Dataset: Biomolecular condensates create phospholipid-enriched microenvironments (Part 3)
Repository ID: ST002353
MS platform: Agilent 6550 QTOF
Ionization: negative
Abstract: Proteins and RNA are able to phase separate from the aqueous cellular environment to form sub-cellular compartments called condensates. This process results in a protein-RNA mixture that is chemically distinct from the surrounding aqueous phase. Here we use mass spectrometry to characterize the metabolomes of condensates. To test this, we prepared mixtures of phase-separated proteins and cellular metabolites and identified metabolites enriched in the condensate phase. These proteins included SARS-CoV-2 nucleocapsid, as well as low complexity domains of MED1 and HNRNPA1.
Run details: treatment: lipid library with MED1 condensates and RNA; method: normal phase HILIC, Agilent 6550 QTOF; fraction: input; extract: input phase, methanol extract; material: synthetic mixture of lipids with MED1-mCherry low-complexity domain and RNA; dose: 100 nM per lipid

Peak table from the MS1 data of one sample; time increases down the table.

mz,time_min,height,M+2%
285.999,9.08,7.8e3,-
468.023,9.08,7.7e3,-
374.897,9.10,1.1e4,-
610.069,9.10,1.1e4,-
393.015,9.10,9.8e3,-
444.979,9.10,9.8e3,-
343.012,9.10,9.6e3,-
296.922,9.10,8.9e3,-
473.016,9.10,7.9e3,-
759.053,9.10,7.1e3,-
451.013,9.10,6.9e3,-
639.090,9.12,3.4e4,-
370.984,9.12,2.6e4,-
716.997,9.12,2.4e4,87
699.009,9.12,2.2e4,88
753.062,9.12,1.6e4,80
464.983,9.12,1.3e4,-
346.009,9.12,1.0e4,-
447.015,9.12,8.4e3,-
1101.072,9.12,7.6e3,-
177.935,9.12,7.1e3,-
523.004,9.12,7.1e3,-
421.015,9.12,7.0e3,-
383.014,9.12,6.8e3,-
757.051,9.12,6.6e3,-
288.008,9.12,6.1e3,-
453.010,9.12,6.1e3,-
344.998,9.13,3.0e4,-
323.023,9.13,3.0e4,-
195.906,9.13,2.3e4,-
641.085,9.13,1.6e4,-
413.022,9.13,9.7e3,-
216.997,9.13,9.2e3,-
1103.071,9.13,8.9e3,-
469.012,9.13,7.4e3,-
368.016,9.13,7.0e3,-
493.016,9.13,6.9e3,-
531.018,9.13,6.5e3,-
369.060,9.15,3.7e4,-
342.013,9.15,2.4e4,-
215.013,9.15,1.6e4,-
190.999,9.15,1.4e4,-
225.011,9.15,1.2e4,-
338.009,9.15,1.2e4,-
60.017,9.16,4.0e4,-
248.081,9.16,2.6e4,-
333.033,9.16,1.7e4,-
302.011,9.16,1.2e4,-
370.008,9.16,1.2e4,-
892.961,9.16,1.1e4,-
388.027,9.16,8.4e3,-
209.013,9.16,8.3e3,-
212.981,9.16,8.3e3,-
289.005,9.16,7.9e3,-
425.005,9.16,6.9e3,-
475.018,9.16,6.5e3,-
226.007,9.16,6.4e3,-
419.034,9.18,1.7e4,-
374.017,9.18,1.4e4,-
890.962,9.18,1.2e4,-
399.015,9.18,8.7e3,-
273.013,9.18,8.3e3,-
487.021,9.18,7.9e3,-
401.019,9.18,7.9e3,-
546.958,9.18,7.8e3,-
284.014,9.18,7.7e3,-
224.021,9.18,7.5e3,-
257.006,9.18,7.2e3,-
507.020,9.18,5.9e3,-
145.039,9.20,4.0e4,-
154.949,9.20,3.8e4,-
173.958,9.20,2.7e4,-
247.057,9.20,2.6e4,-
317.032,9.20,1.6e4,-
304.077,9.20,1.4e4,-
103.004,9.20,1.2e4,-
192.911,9.20,8.7e3,-
600.944,9.20,7.7e3,-
337.311,9.20,6.9e3,-
397.011,9.20,6.7e3,-
287.088,9.21,2.3e4,-
454.000,9.21,2.1e4,-
275.165,9.21,2.0e4,-
191.014,9.21,1.8e4,-
598.946,9.21,1.6e4,-
247.170,9.21,1.5e4,-
352.048,9.21,1.3e4,-
227.092,9.21,1.1e4,-
206.017,9.21,9.6e3,-
61.018,9.21,9.5e3,-
524.048,9.21,8.1e3,-
353.341,9.21,7.3e3,-
505.015,9.21,6.9e3,-
251.129,9.23,3.8e4,-
186.974,9.23,3.8e4,-
348.908,9.23,3.1e4,-
275.050,9.23,2.8e4,-
350.914,9.23,2.6e4,-
304.115,9.23,2.6e4,-
247.940,9.23,2.3e4,-
260.089,9.23,2.0e4,-
234.996,9.23,1.9e4,-
201.050,9.23,1.4e4,-
258.921,9.23,1.4e4,-
620.927,9.23,1.3e4,-
260.957,9.23,1.3e4,-
279.195,9.23,1.3e4,-
418.075,9.23,1.3e4,-
126.092,9.23,1.2e4,-
272.886,9.23,1.2e4,-
199.134,9.23,1.2e4,-
412.826,9.23,1.1e4,-
396.865,9.23,1.1e4,-
164.036,9.23,1.1e4,-
311.295,9.23,1.1e4,-
257.139,9.23,1.0e4,-
474.842,9.23,1.0e4,-
335.902,9.23,9.9e3,-
393.267,9.23,9.8e3,-
269.213,9.23,9.5e3,-
182.015,9.23,8.5e3,-
267.233,9.23,8.4e3,-
622.925,9.23,8.3e3,-
375.012,9.23,8.3e3,-
138.000,9.23,8.3e3,-
139.014,9.23,7.7e3,-
132.952,9.23,7.5e3,-
379.014,9.23,6.8e3,-
312.900,9.25,4.1e4,-
352.216,9.25,3.6e4,-
493.077,9.25,3.4e4,-
210.932,9.25,3.1e4,-
94.981,9.25,3.1e4,-
430.835,9.25,3.0e4,-
345.042,9.25,2.9e4,-
419.173,9.25,2.5e4,-
247.093,9.25,2.4e4,-
118.993,9.25,2.3e4,-
116.036,9.25,2.3e4,-
306.962,9.25,2.3e4,-
290.005,9.25,2.2e4,-
237.112,9.25,2.1e4,-
352.858,9.25,2.1e4,-
497.152,9.25,2.1e4,-
253.144,9.25,2.0e4,-
269.139,9.25,2.0e4,-
467.140,9.25,2.0e4,-
153.056,9.25,1.9e4,-
117.928,9.25,1.8e4,-
345.146,9.25,1.8e4,-
265.146,9.25,1.7e4,-
34.968,9.25,1.6e4,-
306.908,9.25,1.6e4,-
267.015,9.25,1.4e4,-
339.196,9.25,1.4e4,-
231.175,9.25,1.4e4,-
199.098,9.25,1.3e4,-
308.188,9.25,1.3e4,-
229.073,9.26,3.7e4,-
207.139,9.26,3.2e4,-
141.017,9.26,2.9e4,-
387.023,9.26,2.9e4,-
307.191,9.26,2.6e4,-
143.108,9.26,2.5e4,-
236.141,9.26,1.9e4,-
129.056,9.26,1.8e4,-
365.236,9.26,1.7e4,-
227.040,9.26,1.7e4,-
211.134,9.28,2.3e4,-
523.152,9.54,3.1e4,-
161.021,9.54,2.8e4,-
217.083,9.54,2.5e4,-
575.144,9.56,3.5e4,-
252.915,9.58,2.4e4,-
94.994,9.58,2.4e4,-
199.170,9.59,2.6e4,-
131.035,9.61,3.2e4,-
185.057,9.61,2.6e4,-
171.139,9.61,2.2e4,-
619.171,9.63,4.0e4,-
284.268,9.63,3.0e4,-
207.139,9.63,2.9e4,-
256.236,9.63,2.5e4,-
138.986,9.63,2.4e4,-
176.935,9.63,2.3e4,-
211.134,9.63,2.0e4,-
247.094,9.64,3.8e4,-
241.217,9.64,2.8e4,-
170.083,9.66,3.4e4,-
344.040,9.66,2.9e4,-
379.252,9.66,2.8e4,-
190.035,9.66,2.2e4,-
123.044,9.66,2.2e4,-
341.004,9.66,1.9e4,-
174.041,9.68,3.5e4,-
351.220,9.68,2.6e4,-
157.123,9.68,2.4e4,-
94.981,9.68,2.4e4,-
373.010,9.68,2.2e4,-
405.158,9.68,2.1e4,-
293.891,9.68,2.0e4,-
144.547,9.78,3.5e4,-
350.065,9.81,3.7e4,-
636.105,9.89,1.9e4,-
242.987,9.89,1.7e4,-
390.068,9.91,4.0e4,-
244.988,9.91,1.6e4,-
358.021,9.93,2.9e4,-
194.990,9.93,1.7e4,-
138.986,9.94,2.4e4,-
118.993,9.94,1.5e4,-
249.024,9.96,3.3e4,-
288.998,9.96,3.2e4,-
157.123,9.96,2.7e4,-
465.036,9.96,2.6e4,-
365.062,9.96,2.6e4,-
154.948,9.96,2.2e4,-
160.025,9.96,1.7e4,-
172.070,9.96,1.7e4,-
447.029,9.97,4.0e4,-
548.416,9.97,3.0e4,-
342.019,9.97,1.5e4,-
252.015,9.99,4.1e4,-
327.081,9.99,3.3e4,-
546.400,9.99,3.3e4,-
256.236,9.99,2.4e4,-
190.033,9.99,2.3e4,-
347.001,9.99,2.2e4,-
303.180,9.99,2.2e4,-
127.076,9.99,2.1e4,-
384.077,9.99,2.1e4,-
316.042,9.99,1.9e4,-
407.020,9.99,1.9e4,-
253.003,9.99,1.8e4,-
116.036,9.99,1.6e4,-
170.991,9.99,1.6e4,-
269.139,9.99,1.6e4,-
170.083,10.01,3.6e4,-
379.251,10.01,2.4e4,-
405.158,10.01,2.3e4,-
293.892,10.01,2.0e4,-
612.207,10.01,1.9e4,-
132.031,10.01,1.8e4,-
141.017,10.01,1.8e4,-
143.108,10.01,1.7e4,-
311.902,10.01,1.7e4,-
294.179,10.01,1.6e4,-
234.995,10.01,1.6e4,-
294.890,10.01,1.6e4,-
131.035,10.02,2.8e4,-
241.217,10.02,2.7e4,-
199.170,10.02,2.3e4,-
171.139,10.02,2.3e4,-
351.220,10.02,2.3e4,-
191.016,10.02,1.9e4,-
169.017,10.06,4.0e4,-
520.385,10.06,3.2e4,-
186.974,10.06,3.0e4,-
692.434,10.07,2.8e4,-
94.981,10.07,2.5e4,-
94.994,10.07,2.1e4,-
145.540,10.17,3.9e4,-
156.023,10.29,3.7e4,-
261.073,10.39,3.7e4,-
262.069,10.39,3.4e4,-
96.960,10.40,4.0e4,-
241.145,10.40,4.0e4,-
392.010,10.40,3.7e4,-
130.944,10.40,3.6e4,-
335.046,10.40,3.5e4,-
333.039,10.40,3.5e4,-
117.019,10.42,3.6e4,-
313.065,10.72,3.9e4,-
313.065,10.98,4.0e4,-
96.976,11.00,3.5e4,-
322.877,11.02,3.9e4,-
242.904,11.02,3.8e4,-
382.843,11.02,1.9e4,-
318.885,11.03,3.6e4,-
260.914,11.03,1.9e4,-
426.850,11.03,1.6e4,-
264.907,11.05,2.6e4,-
300.874,11.05,1.8e4,-
244.954,11.07,2.5e4,-
185.057,11.08,2.8e4,-
181.940,11.08,2.2e4,-
226.944,11.08,1.9e4,-
190.965,11.08,1.7e4,-
141.067,11.10,3.9e4,-
564.794,11.10,2.2e4,-
234.921,11.10,1.7e4,-
484.821,11.13,2.1e4,-
482.825,11.15,3.2e4,-
424.854,11.15,2.6e4,-
285.914,11.17,2.9e4,-
182.938,11.17,1.9e4,-
344.881,11.20,3.0e4,-
224.948,11.20,2.5e4,-
480.829,11.21,2.5e4,-
156.997,11.23,3.1e4,-
283.918,11.23,2.8e4,-
234.158,11.23,2.1e4,-
175.072,11.27,3.1e4,-
282.919,11.28,4.1e4,-
162.984,11.31,2.4e4,-
185.082,11.31,2.1e4,-
144.990,11.36,2.7e4,-
85.008,11.38,2.2e4,-
141.017,11.43,2.7e4,-
1034.991,11.43,2.6e4,-
561.032,11.45,2.5e4,-
61.988,11.45,2.5e4,-
417.064,11.50,2.9e4,-
222.952,11.53,2.4e4,-
193.087,11.58,2.8e4,-
115.921,11.73,3.9e4,-
203.946,11.73,3.7e4,-
130.944,11.74,2.6e4,-
123.044,11.81,2.3e4,-
919.227,11.83,2.6e4,-
323.186,11.83,2.5e4,-
200.950,11.98,3.3e4,-
289.453,12.07,2.6e4,-
392.011,12.44,2.9e4,-
289.416,12.69,3.2e4,-
370.062,13.18,2.6e4,-
261.073,13.43,2.8e4,-
117.019,14.26,2.9e4,-
289.499,14.28,2.8e4,-
310.174,14.34,2.5e4,-
117.019,14.59,2.6e4,-
96.960,14.71,2.6e4,-
261.073,14.82,2.6e4,-
117.019,14.90,2.6e4,-
607.132,14.90,2.4e4,-
289.514,14.94,2.7e4,-
340.001,15.05,3.8e4,-
261.073,15.09,2.5e4,-
117.019,15.47,2.7e4,-
154.949,15.58,2.5e4,-
487.050,15.81,3.0e4,-
261.073,15.85,2.7e4,-
316.044,15.96,3.7e4,-
607.132,15.98,3.3e4,-
484.879,16.01,2.4e4,-
288.950,16.03,4.0e4,-
207.139,16.14,2.8e4,-
484.879,16.41,2.8e4,-
272.937,16.54,3.0e4,-
261.073,16.97,2.8e4,-
123.044,17.04,2.9e4,-
215.068,17.07,1.9e4,-
88.988,17.07,1.7e4,-
405.159,17.17,3.1e4,-
156.029,17.19,1.1e4,-
167.020,17.19,9.7e3,-
172.070,17.20,2.1e4,-
453.998,17.20,2.1e4,-
269.248,17.20,1.2e4,-
161.020,17.20,8.6e3,-
272.088,17.20,8.3e3,-
317.041,17.20,7.5e3,-
231.175,17.22,8.6e3,-
300.005,17.22,7.1e3,-
284.268,17.22,6.8e3,-
265.180,17.22,6.8e3,-
127.077,17.24,3.0e4,-
340.000,17.24,2.5e4,-
170.083,17.24,1.7e4,-
417.071,17.24,8.6e3,-
34.968,17.24,7.7e3,-
143.072,17.24,6.9e3,-
508.055,17.24,4.6e3,-
153.056,17.25,1.3e4,-
247.170,17.25,1.0e4,-
199.098,17.25,9.6e3,-
277.145,17.25,9.1e3,-
389.164,17.25,6.7e3,-
297.170,17.25,6.2e3,-
281.070,17.25,5.7e3,-
209.154,17.25,4.9e3,-
325.169,17.27,1.4e4,-
311.176,17.27,1.2e4,-
226.990,17.27,1.1e4,-
227.092,17.27,1.0e4,-
100.934,17.27,7.9e3,-
186.085,17.27,7.6e3,-
295.183,17.27,6.1e3,-
133.013,17.27,5.5e3,-
218.989,17.27,5.1e3,-
192.993,17.27,4.7e3,-
263.165,17.27,4.7e3,-
197.959,17.27,4.4e3,-
116.928,17.29,2.3e4,-
73.029,17.29,1.3e4,-
155.948,17.29,1.0e4,-
295.155,17.29,9.1e3,-
129.020,17.29,8.7e3,-
247.941,17.29,8.3e3,-
156.946,17.29,7.6e3,-
